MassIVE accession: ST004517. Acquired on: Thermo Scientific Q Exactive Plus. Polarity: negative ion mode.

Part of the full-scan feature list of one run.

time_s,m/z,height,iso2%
739,483.2961,1.0e5,-
740,727.1877,5.2e5,-
740,353.0830,2.4e5,-
740,514.3379,1.4e5,-
741,146.9659,9.6e5,-
741,571.0856,3.5e5,-
741,360.2757,3.4e5,-
741,345.1919,3.2e5,-
741,446.2912,3.1e5,-
741,779.4440,2.6e5,-
741,187.8610,2.4e5,-
741,162.8391,1.6e5,-
741,160.8419,1.5e5,-
741,189.8581,1.5e5,-
741,101.9808,1.4e5,-
741,569.1125,1.2e5,-
742,91.4927,2.0e5,-
742,283.0612,1.6e5,-
742,845.4425,1.5e5,-
742,436.3068,1.5e5,-
742,581.2406,1.1e5,-
743,533.3482,4.9e5,7
743,509.3118,4.7e5,-
743,487.3426,4.5e5,-
743,429.0829,1.1e5,-
743,589.3029,6.3e5,-
743,379.0760,4.7e5,-
743,661.1173,2.4e5,-
743,378.1922,2.4e5,-
743,433.2807,2.0e5,-
743,464.0924,1.6e5,-
743,442.0716,1.4e5,-
743,693.0544,1.2e5,-
743,356.1714,1.2e5,-
743,102.3899,1.1e5,-
744,447.0833,5.4e5,-
744,613.3002,4.3e5,-
744,540.3364,3.9e5,-
744,637.1558,3.8e5,-
744,654.3140,3.8e5,-
